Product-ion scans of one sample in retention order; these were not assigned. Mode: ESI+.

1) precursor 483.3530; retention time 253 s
mz | Height
----- | -----
57.088 | 2
59.063 | 8
59.071 | 2
137.131 | 5
163.144 | 8
245.155 | 7
297.133 | 7
369.243 | 7
409.277 | 6
423.309 | 4
425.302 | 15
448.357 | 13
465.353 | 5
483.348 | 100

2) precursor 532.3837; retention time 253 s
mz | Height
----- | -----
85.102 | 1
135.119 | 6
177.165 | 4
227.197 | 7
325.315 | 6
338.398 | 3
361.320 | 15
370.329 | 17
532.384 | 100

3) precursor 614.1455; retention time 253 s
mz | Height
----- | -----
207.031 | 16
281.052 | 7
297.072 | 12
341.028 | 22
357.045 | 13
400.982 | 27
415.040 | 30
475.000 | 25
505.074 | 8
505.091 | 8
563.076 | 50
579.106 | 100
597.130 | 16
614.142 | 60

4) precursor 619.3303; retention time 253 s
mz | Height
----- | -----
173.117 | 1
195.036 | 19
247.118 | 2
369.245 | 1
407.303 | 10
411.332 | 1
425.308 | 7
600.968 | 3
601.319 | 22
601.427 | 5
619.334 | 100

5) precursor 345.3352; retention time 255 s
mz | Height
----- | -----
57.037 | 6
57.044 | 4
57.075 | 17
71.088 | 15
71.105 | 6
75.048 | 16
75.058 | 9
85.106 | 9
93.057 | 33
183.212 | 6
328.081 | 13
345.331 | 100

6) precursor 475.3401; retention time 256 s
mz | Height
----- | -----
116.964 | 5
193.088 | 2
195.038 | 5
433.331 | 6
441.982 | 10
457.334 | 16
475.344 | 100

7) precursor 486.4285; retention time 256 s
mz | Height
----- | -----
292.156 | 4
445.326 | 10
486.428 | 100

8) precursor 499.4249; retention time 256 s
mz | Height
----- | -----
59.064 | 36
378.280 | 2
378.303 | 3
379.291 | 7
416.227 | 2
439.227 | 5
439.313 | 4
441.271 | 2
481.377 | 7
499.422 | 100

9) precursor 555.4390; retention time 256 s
mz | Height
----- | -----
59.064 | 30
59.075 | 7
116.965 | 13
116.973 | 6
195.037 | 77
217.018 | 6
361.324 | 100
435.226 | 25
436.309 | 12
495.213 | 31
495.274 | 13
555.431 | 39

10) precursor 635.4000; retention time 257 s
mz | Height
----- | -----
116.968 | 7
134.980 | 3
138.026 | 4
195.037 | 100
217.015 | 10
232.984 | 2
293.000 | 4
383.306 | 2
393.250 | 6
441.288 | 5
547.367 | 9
575.287 | 36
575.320 | 3
635.391 | 14

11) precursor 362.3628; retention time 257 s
mz | Height
----- | -----
57.038 | 8
57.051 | 3
57.083 | 3
71.089 | 8
75.046 | 12
84.082 | 3
85.103 | 5
93.057 | 22
195.042 | 6
279.181 | 3
327.335 | 7
344.261 | 5
345.336 | 100
362.361 | 11

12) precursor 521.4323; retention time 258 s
mz | Height
----- | -----
59.063 | 6
147.067 | 17
195.039 | 11
207.033 | 47
223.064 | 73
265.025 | 6
281.050 | 100
297.084 | 16
299.061 | 36
343.042 | 4
461.363 | 10
503.111 | 10
503.356 | 6
521.427 | 77

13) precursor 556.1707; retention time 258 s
mz | Height
----- | -----
207.032 | 47
223.066 | 95
225.065 | 18
265.019 | 6
266.999 | 28
281.047 | 100
285.003 | 8
297.086 | 49
299.051 | 5
299.076 | 35
355.070 | 73
357.085 | 15
371.100 | 96
556.175 | 83

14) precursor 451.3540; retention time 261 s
mz | Height
----- | -----
59.065 | 40
99.005 | 3
116.970 | 32
143.155 | 7
195.038 | 56
201.042 | 4
433.332 | 6
451.359 | 100

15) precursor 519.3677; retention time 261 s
mz | Height
----- | -----
59.064 | 3
59.087 | 1
177.052 | 9
195.039 | 3
347.276 | 2
347.289 | 3
459.276 | 26
459.352 | 1
477.992 | 2
483.348 | 4
501.350 | 25
519.365 | 100

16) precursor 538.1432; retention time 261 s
mz | Height
----- | -----
147.065 | 2
191.004 | 3
207.033 | 51
223.064 | 100
225.044 | 8
265.019 | 3
281.052 | 97
297.081 | 8
299.060 | 30
326.967 | 3
415.039 | 4
503.107 | 8
521.117 | 48
538.147 | 20

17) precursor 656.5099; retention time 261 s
mz | Height
----- | -----
195.035 | 100
196.037 | 18
281.062 | 12
351.252 | 14
444.380 | 23
462.399 | 20
465.351 | 36
467.364 | 30
587.469 | 36
603.473 | 14
605.481 | 32
621.449 | 18
638.476 | 14
639.315 | 14

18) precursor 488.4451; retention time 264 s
mz | Height
----- | -----
95.089 | 7
453.207 | 16
470.360 | 100
488.451 | 49

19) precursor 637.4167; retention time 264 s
mz | Height
----- | -----
195.036 | 71
337.026 | 6
393.091 | 37
441.987 | 3
469.113 | 25
525.183 | 19
577.316 | 30
581.243 | 100
581.268 | 11
581.295 | 21
619.202 | 12
637.417 | 41

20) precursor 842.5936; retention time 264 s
mz | Height
----- | -----
184.074 | 11
343.233 | 1
467.369 | 1
505.206 | 1
665.505 | 2
683.516 | 1
701.524 | 1
701.548 | 2
782.537 | 1
806.569 | 2
806.584 | 1
808.590 | 2
824.574 | 13
842.584 | 100

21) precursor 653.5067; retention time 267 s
mz | Height
----- | -----
195.033 | 7
291.072 | 9
314.927 | 7
314.985 | 12
315.016 | 14
353.178 | 10
353.201 | 10
391.112 | 21
447.169 | 46
459.332 | 23
549.265 | 33
558.111 | 22
593.312 | 13
653.500 | 100

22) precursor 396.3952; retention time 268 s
mz | Height
----- | -----
55.057 | 3
59.064 | 100
119.072 | 2
149.022 | 20
149.039 | 3
201.047 | 9
202.048 | 4
249.070 | 2
321.319 | 8
338.339 | 13
338.356 | 6
379.210 | 3
396.391 | 15

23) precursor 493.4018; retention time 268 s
mz | Height
----- | -----
59.064 | 56
59.086 | 2
195.042 | 9
217.019 | 13
238.997 | 7
338.349 | 4
392.276 | 22
475.401 | 5
476.187 | 20
493.397 | 100

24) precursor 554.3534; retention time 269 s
mz | Height
----- | -----
217.018 | 100
217.039 | 4
223.065 | 3
266.997 | 3
281.055 | 2
355.068 | 4
360.320 | 7
371.105 | 12
494.260 | 4

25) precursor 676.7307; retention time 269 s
mz | Height
----- | -----
303.305 | 5
304.308 | 5
321.315 | 11
322.318 | 11
338.342 | 97
339.346 | 100

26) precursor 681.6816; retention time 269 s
mz | Height
----- | -----
343.348 | 4
344.350 | 100
383.241 | 3
384.249 | 3
492.381 | 5
663.457 | 2
681.688 | 33

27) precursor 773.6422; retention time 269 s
mz | Height
----- | -----
184.074 | 25
185.077 | 4
376.287 | 14
436.309 | 100
572.411 | 6
597.347 | 5
667.420 | 10
685.435 | 27
688.468 | 3
713.507 | 4
755.494 | 7
755.548 | 3
756.538 | 8
773.643 | 81

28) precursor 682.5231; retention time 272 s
mz | Height
----- | -----
227.127 | 6
277.217 | 3
337.273 | 14
351.253 | 9
383.244 | 2
435.348 | 4
491.374 | 10
493.385 | 4
515.412 | 4
547.396 | 3
613.480 | 19
631.492 | 11
647.482 | 3
682.524 | 100

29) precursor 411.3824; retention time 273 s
mz | Height
----- | -----
109.102 | 19
127.112 | 4
217.018 | 100
393.369 | 4
411.380 | 13

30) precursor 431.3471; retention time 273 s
mz | Height
----- | -----
116.968 | 22
134.979 | 6
151.077 | 3
167.071 | 5
195.036 | 76
237.083 | 100
237.123 | 2
277.112 | 2
413.100 | 2
413.343 | 3
413.375 | 2

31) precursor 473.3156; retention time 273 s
mz | Height
----- | -----
116.970 | 5
147.020 | 7
195.035 | 29
217.011 | 5
237.081 | 18
249.062 | 4
249.068 | 10
279.099 | 11
305.129 | 27
361.086 | 8
361.193 | 85
417.159 | 46
417.256 | 76
473.316 | 100

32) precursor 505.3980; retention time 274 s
mz | Height
----- | -----
59.064 | 20
137.061 | 3
195.036 | 6
201.174 | 1
277.213 | 2
291.234 | 2
347.258 | 3
385.355 | 2
400.987 | 5
417.377 | 3
427.351 | 4
445.370 | 11
445.383 | 2
505.401 | 100

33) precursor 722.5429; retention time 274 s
mz | Height
----- | -----
59.073 | 14
237.155 | 29
328.203 | 11
337.283 | 34
379.285 | 24
460.949 | 100
491.374 | 69
528.395 | 57
704.419 | 49

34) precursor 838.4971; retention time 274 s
mz | Height
----- | -----
184.074 | 6
402.164 | 4
547.365 | 4
655.488 | 7
750.431 | 4
764.429 | 16
777.422 | 4
779.495 | 10
780.543 | 5
781.439 | 5
785.594 | 5
816.600 | 8
820.564 | 8
838.502 | 100

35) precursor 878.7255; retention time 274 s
mz | Height
----- | -----
550.412 | 4
577.525 | 9
578.525 | 4
605.562 | 3
627.461 | 3
648.483 | 4
743.505 | 3
759.529 | 3
790.488 | 6
801.544 | 3
860.582 | 3
861.568 | 4
875.816 | 4
878.734 | 100

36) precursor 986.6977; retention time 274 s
mz | Height
----- | -----
275.200 | 1
293.211 | 9
367.248 | 1
559.361 | 1
641.442 | 3
659.450 | 29
829.559 | 1
869.596 | 1
933.647 | 2
951.656 | 14
968.696 | 3
969.666 | 2
983.538 | 1
986.688 | 100

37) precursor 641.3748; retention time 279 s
mz | Height
----- | -----
195.037 | 7
223.052 | 5
279.115 | 4
453.123 | 9
456.132 | 4
509.185 | 12
511.191 | 9
512.197 | 13
565.243 | 3
567.252 | 4
568.257 | 12
621.314 | 6
622.327 | 3
624.319 | 100

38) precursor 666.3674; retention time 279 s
mz | Height
----- | -----
279.115 | 2
335.177 | 3
433.156 | 3
453.121 | 2
509.185 | 11
565.246 | 9
621.312 | 96
666.369 | 100

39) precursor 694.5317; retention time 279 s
mz | Height
----- | -----
74.098 | 4
184.073 | 2
279.116 | 2
383.228 | 2
505.361 | 3
505.400 | 5
509.185 | 8
565.247 | 7
579.535 | 100
621.314 | 52
622.318 | 8
676.518 | 12
677.513 | 13
694.540 | 24

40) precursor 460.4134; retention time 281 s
mz | Height
----- | -----
109.106 | 34
147.118 | 23
149.134 | 23
153.129 | 17
159.063 | 29
203.177 | 16
217.194 | 18
383.316 | 100
383.333 | 16
425.375 | 56
442.370 | 46
443.385 | 23
443.397 | 23
460.418 | 66

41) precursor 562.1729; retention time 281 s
mz | Height
----- | -----
311.005 | 5
329.015 | 6
329.023 | 2
373.017 | 3
389.052 | 100
407.059 | 2
407.077 | 2
467.097 | 68
562.169 | 15

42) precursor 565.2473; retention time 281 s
mz | Height
----- | -----
195.036 | 5
215.144 | 3
223.053 | 16
271.207 | 7
279.115 | 11
297.127 | 2
310.998 | 2
329.007 | 3
335.177 | 9
371.054 | 24
397.061 | 5
453.123 | 17
509.186 | 62
565.248 | 100

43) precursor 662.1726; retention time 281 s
mz | Height
----- | -----
135.062 | 8
223.051 | 10
384.944 | 4
397.070 | 7
400.985 | 30
453.131 | 6
462.995 | 7
477.051 | 12
489.058 | 16
509.186 | 15
539.063 | 12
551.076 | 14
565.251 | 20
621.311 | 100

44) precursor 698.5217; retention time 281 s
mz | Height
----- | -----
337.277 | 11
339.288 | 7
511.208 | 11
621.298 | 7
622.310 | 41
623.317 | 18
624.314 | 7
638.299 | 23
638.325 | 8
639.318 | 8
639.361 | 8
680.472 | 7
681.366 | 14
698.515 | 100

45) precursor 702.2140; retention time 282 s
mz | Height
----- | -----
207.032 | 8
223.064 | 27
266.999 | 23
281.051 | 34
297.083 | 18
315.094 | 6
341.019 | 51
355.071 | 100
371.102 | 94
429.089 | 75
445.120 | 65
519.138 | 7
667.175 | 20
702.213 | 66

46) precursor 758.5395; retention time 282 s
mz | Height
----- | -----
184.074 | 62
207.032 | 33
223.062 | 16
266.997 | 64
281.052 | 80
299.060 | 18
341.021 | 72
355.069 | 100
359.029 | 19
371.102 | 18
429.095 | 19
599.505 | 26
617.500 | 22
740.526 | 40

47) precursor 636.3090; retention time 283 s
mz | Height
----- | -----
133.105 | 5
339.889 | 53
355.874 | 22
441.984 | 100
442.006 | 60
576.097 | 23
617.992 | 98
618.025 | 71

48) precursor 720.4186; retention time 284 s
mz | Height
----- | -----
83.085 | 1
99.094 | 1
100.113 | 7
184.075 | 2
195.036 | 1
342.037 | 2
621.316 | 14
702.533 | 4
718.268 | 4
720.414 | 100

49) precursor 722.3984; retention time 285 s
mz | Height
----- | -----
101.072 | 4
101.109 | 6
102.095 | 6
102.128 | 8
460.955 | 13
509.186 | 10
549.012 | 3
549.035 | 7
565.267 | 6
581.497 | 4
611.054 | 7
621.309 | 92
621.345 | 4
722.405 | 100

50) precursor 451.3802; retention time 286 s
mz | Height
----- | -----
151.077 | 16
177.092 | 17
179.106 | 18
195.036 | 15
261.180 | 15
265.179 | 23
279.199 | 16
293.220 | 27
321.245 | 14
390.975 | 28
391.323 | 26
391.352 | 12
433.368 | 12
451.377 | 100

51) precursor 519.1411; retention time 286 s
mz | Height
----- | -----
147.067 | 8
223.066 | 4
281.052 | 100
299.068 | 5
326.961 | 9
326.973 | 20
341.019 | 12
415.038 | 6
415.059 | 6
429.116 | 8
450.979 | 18
459.006 | 8
503.113 | 22
519.143 | 40

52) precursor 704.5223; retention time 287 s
mz | Height
----- | -----
223.063 | 31
341.019 | 41
343.018 | 42
355.070 | 91
356.072 | 50
357.068 | 100
371.101 | 67
372.102 | 49
373.100 | 98
429.091 | 42
431.088 | 88
445.121 | 40
447.119 | 90
669.173 | 50

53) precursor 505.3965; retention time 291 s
mz | Height
----- | -----
59.064 | 8
137.063 | 5
151.077 | 4
193.119 | 3
263.202 | 5
291.196 | 3
399.360 | 5
403.360 | 18
417.370 | 21
427.364 | 4
445.367 | 28
447.367 | 4
487.371 | 3
505.391 | 100

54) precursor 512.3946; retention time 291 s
mz | Height
----- | -----
125.062 | 24
335.329 | 21
371.343 | 16
373.307 | 14
373.350 | 16
375.329 | 40
379.357 | 15
389.343 | 37
391.359 | 24
407.357 | 38
435.347 | 88
477.357 | 13
495.363 | 16
512.399 | 100

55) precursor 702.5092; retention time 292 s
mz | Height
----- | -----
184.074 | 18
207.031 | 8
223.064 | 22
266.998 | 18
281.052 | 27
297.083 | 12
341.020 | 39
355.071 | 100
371.102 | 90
429.089 | 69
445.120 | 68
519.138 | 8
667.169 | 24
702.511 | 64

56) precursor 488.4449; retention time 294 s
mz | Height
----- | -----
88.084 | 4
151.084 | 4
165.088 | 6
177.095 | 4
204.110 | 6
313.280 | 6
427.353 | 6
428.006 | 4
428.359 | 37
446.368 | 19
447.274 | 12
460.398 | 4
470.367 | 98
488.444 | 100

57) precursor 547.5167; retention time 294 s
mz | Height
----- | -----
209.208 | 3
210.185 | 48
227.209 | 15
427.359 | 3
445.371 | 4
465.372 | 6
469.345 | 4
487.329 | 2
487.363 | 2
487.377 | 3
529.392 | 2
530.392 | 2
530.492 | 9
547.520 | 100

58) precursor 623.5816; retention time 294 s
mz | Height
----- | -----
59.065 | 16
227.125 | 15
293.211 | 38
303.012 | 12
313.277 | 16
337.274 | 32
367.249 | 14
510.186 | 15
511.197 | 15
545.353 | 43
563.357 | 69
605.477 | 100
605.511 | 16
623.580 | 39

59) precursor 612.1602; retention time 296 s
mz | Height
----- | -----
207.032 | 15
223.061 | 9
223.068 | 5
266.997 | 6
267.011 | 5
281.052 | 100
297.081 | 40
299.059 | 9
355.071 | 85
371.097 | 35
373.086 | 11
400.983 | 7
595.130 | 33
612.166 | 65

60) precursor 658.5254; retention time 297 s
mz | Height
----- | -----
116.968 | 10
134.978 | 2
195.036 | 100
196.039 | 20
227.127 | 4
313.274 | 9
351.251 | 6
411.355 | 3
467.376 | 6
491.410 | 3
523.409 | 4
589.482 | 11
607.503 | 6
658.524 | 46

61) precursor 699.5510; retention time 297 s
mz | Height
----- | -----
59.064 | 35
184.072 | 43
195.036 | 51
217.017 | 28
237.084 | 24
383.238 | 31
384.275 | 25
468.371 | 14
529.384 | 14
555.368 | 66
579.535 | 60
601.521 | 100
601.554 | 15
697.283 | 50

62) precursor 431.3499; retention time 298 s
mz | Height
----- | -----
116.969 | 23
134.980 | 5
167.071 | 7
195.036 | 72
237.083 | 100
431.350 | 25

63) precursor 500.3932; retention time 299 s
mz | Height
----- | -----
127.117 | 14
165.047 | 4
165.090 | 16
175.014 | 17
201.148 | 14
338.287 | 18
363.331 | 24
387.345 | 13
441.979 | 7
442.018 | 20
465.387 | 14
500.399 | 100

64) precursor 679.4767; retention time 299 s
mz | Height
----- | -----
59.063 | 4
195.037 | 3
217.018 | 47
407.270 | 2
467.357 | 10
485.359 | 100
507.366 | 9
507.389 | 3
519.369 | 2
519.389 | 2
553.365 | 3
619.376 | 3
677.196 | 4
679.478 | 27

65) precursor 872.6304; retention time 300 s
mz | Height
----- | -----
293.209 | 3
573.492 | 11
575.503 | 36
599.503 | 24
601.512 | 12
772.503 | 5
810.592 | 5
828.586 | 5
837.607 | 3
838.597 | 5
854.587 | 14
854.620 | 11
855.747 | 11
872.634 | 100

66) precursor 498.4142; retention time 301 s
mz | Height
----- | -----
57.076 | 3
201.147 | 17
201.164 | 6
227.158 | 2
263.238 | 3
337.274 | 23
337.289 | 5
463.375 | 100
463.408 | 20

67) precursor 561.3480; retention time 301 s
mz | Height
----- | -----
98.975 | 2
151.067 | 2
293.215 | 4
341.023 | 1
347.255 | 2
363.254 | 15
439.328 | 3
445.371 | 2
483.311 | 5
483.325 | 8
501.333 | 18
543.338 | 26
559.586 | 3
561.346 | 100

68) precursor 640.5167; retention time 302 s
mz | Height
----- | -----
293.210 | 34
313.275 | 28
337.270 | 22
367.250 | 21
446.378 | 34
491.381 | 29
505.392 | 29
571.465 | 14
587.461 | 19
589.480 | 42
605.481 | 100
623.313 | 35
623.498 | 12
640.510 | 93

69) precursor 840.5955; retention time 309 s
mz | Height
----- | -----
184.073 | 4
337.276 | 14
389.306 | 14
646.464 | 2
655.572 | 2
657.498 | 2
781.486 | 2
787.520 | 2
794.575 | 2
805.558 | 2
822.570 | 4
822.601 | 2
823.559 | 8
840.584 | 100

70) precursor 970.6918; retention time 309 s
mz | Height
----- | -----
277.216 | 2
293.213 | 5
625.449 | 2
629.476 | 1
643.456 | 15
659.448 | 10
837.593 | 2
917.650 | 2
934.677 | 2
935.668 | 33
952.692 | 3
952.718 | 2
953.672 | 10
970.697 | 100

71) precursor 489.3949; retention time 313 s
mz | Height
----- | -----
59.066 | 2
81.074 | 2
95.084 | 2
181.044 | 1
195.036 | 4
233.152 | 3
237.082 | 1
317.250 | 4
429.358 | 14
447.346 | 21
447.376 | 4
471.354 | 1
489.396 | 100

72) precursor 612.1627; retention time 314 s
mz | Height
----- | -----
207.032 | 12
223.064 | 29
265.019 | 3
266.999 | 7
281.052 | 100
297.083 | 64
299.062 | 17
355.070 | 79
371.101 | 5
373.081 | 8
595.137 | 20
612.163 | 47

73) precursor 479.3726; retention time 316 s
mz | Height
----- | -----
81.074 | 1
127.079 | 3
135.114 | 2
155.072 | 2
378.304 | 5
419.351 | 6
433.365 | 2
437.351 | 5
438.324 | 12
443.345 | 3
445.366 | 30
445.413 | 3
462.346 | 2
479.370 | 100

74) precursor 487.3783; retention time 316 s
mz | Height
----- | -----
146.869 | 5
151.077 | 11
165.092 | 15
177.086 | 7
223.097 | 8
232.987 | 21
245.157 | 4
293.155 | 4
324.906 | 11
427.010 | 19
427.354 | 39
445.019 | 3
445.370 | 62
487.376 | 100

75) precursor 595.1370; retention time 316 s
mz | Height
----- | -----
209.010 | 3
223.063 | 19
266.997 | 9
281.052 | 100
297.084 | 50
299.068 | 24
355.070 | 66
371.106 | 17
401.193 | 27
595.142 | 20

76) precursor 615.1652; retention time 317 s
mz | Height
----- | -----
223.062 | 21
225.061 | 18
281.052 | 38
282.052 | 55
283.048 | 37
284.047 | 35
297.080 | 20
298.082 | 27
299.081 | 22
356.072 | 40
357.069 | 51
358.072 | 43
598.144 | 24
615.158 | 100

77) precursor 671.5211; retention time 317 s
mz | Height
----- | -----
247.136 | 3
335.218 | 7
391.242 | 4
418.270 | 6
501.352 | 3
502.356 | 3
531.365 | 4
553.388 | 4
555.401 | 4
571.394 | 3
582.389 | 7
583.397 | 100
653.474 | 38
654.483 | 10

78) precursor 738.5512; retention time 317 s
mz | Height
----- | -----
184.075 | 12
185.076 | 3
293.210 | 19
367.249 | 4
409.296 | 5
411.308 | 12
411.326 | 4
449.289 | 4
465.283 | 26
553.072 | 6
605.475 | 28
703.514 | 3
720.562 | 3
738.547 | 100

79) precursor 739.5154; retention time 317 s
mz | Height
----- | -----
293.211 | 5
294.216 | 6
411.319 | 4
412.317 | 3
465.287 | 5
466.285 | 4
503.297 | 4
572.513 | 3
606.483 | 13
680.462 | 12
721.518 | 4
721.555 | 5
722.528 | 4
739.525 | 100

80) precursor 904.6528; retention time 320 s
mz | Height
----- | -----
599.497 | 2
604.535 | 2
625.523 | 14
626.522 | 15
626.558 | 3
627.527 | 59
835.614 | 3
853.608 | 2
868.647 | 2
869.623 | 2
886.553 | 3
886.592 | 4
887.557 | 15
904.655 | 100

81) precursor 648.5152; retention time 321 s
mz | Height
----- | -----
187.038 | 18
217.023 | 8
351.255 | 11
453.339 | 10
454.337 | 76
491.369 | 13
491.385 | 8
508.387 | 6
531.410 | 19
548.446 | 14
613.487 | 33
630.507 | 14
630.563 | 9
648.514 | 100

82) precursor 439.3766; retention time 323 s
mz | Height
----- | -----
85.103 | 5
85.110 | 2
109.106 | 3
165.092 | 3
165.111 | 4
167.069 | 2
179.109 | 6
195.040 | 8
217.195 | 3
393.406 | 6
411.327 | 2
421.312 | 3
421.360 | 6
439.381 | 100

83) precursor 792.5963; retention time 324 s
mz | Height
----- | -----
293.210 | 8
465.363 | 7
467.375 | 3
521.348 | 15
547.362 | 3
547.464 | 3
575.503 | 3
599.505 | 7
603.463 | 14
631.484 | 6
651.522 | 4
757.550 | 5
775.575 | 5
792.589 | 100

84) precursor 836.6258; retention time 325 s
mz | Height
----- | -----
491.374 | 6
505.350 | 3
613.483 | 3
651.534 | 100
661.467 | 3
785.598 | 4
801.587 | 3
818.618 | 2
836.620 | 57

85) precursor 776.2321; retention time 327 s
mz | Height
----- | -----
223.063 | 19
266.999 | 18
281.051 | 46
297.083 | 20
341.018 | 39
355.071 | 85
371.102 | 100
415.036 | 9
429.089 | 58
445.120 | 60
503.107 | 42
519.138 | 17
741.194 | 39
776.231 | 72

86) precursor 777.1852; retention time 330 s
mz | Height
----- | -----
281.051 | 47
282.052 | 30
341.018 | 38
342.018 | 33
355.071 | 95
356.071 | 87
371.101 | 100
372.102 | 97
429.088 | 42
430.090 | 56
445.120 | 48
446.120 | 66
504.107 | 49
742.196 | 73

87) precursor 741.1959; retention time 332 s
mz | Height
----- | -----
184.074 | 100
231.078 | 5
281.051 | 91
326.964 | 5
341.020 | 38
355.073 | 24
415.040 | 23
429.086 | 46
429.110 | 12
478.996 | 7
503.106 | 93
682.473 | 6
730.558 | 7
741.193 | 72

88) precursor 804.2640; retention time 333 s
mz | Height
----- | -----
184.072 | 11
355.067 | 2
371.100 | 2
445.122 | 1
502.337 | 1
518.311 | 2
542.114 | 2
619.531 | 2
745.467 | 2
745.495 | 1
769.247 | 2
781.189 | 3
801.705 | 4
804.260 | 100

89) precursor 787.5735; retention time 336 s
mz | Height
----- | -----
601.519 | 12
602.523 | 100

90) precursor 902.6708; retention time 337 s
mz | Height
----- | -----
601.511 | 30
602.516 | 16
603.534 | 72
605.544 | 26
625.522 | 23
814.510 | 10
814.565 | 13
838.646 | 12
842.505 | 9
842.622 | 17
850.682 | 11
866.644 | 24
868.666 | 10
884.665 | 100

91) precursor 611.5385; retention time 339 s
mz | Height
----- | -----
69.071 | 1
81.075 | 1
97.110 | 2
125.135 | 1
149.129 | 4
307.309 | 2
320.215 | 1
323.187 | 3
342.015 | 3
379.210 | 1
469.360 | 10
551.347 | 3
609.626 | 4
611.540 | 100

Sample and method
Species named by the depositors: Homo sapiens/Rattus norvegicus
Method: QTOF positive mode
Study: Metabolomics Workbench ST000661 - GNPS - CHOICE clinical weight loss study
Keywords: Metabolomics Workbench, ST000661, MS analysis
Accession: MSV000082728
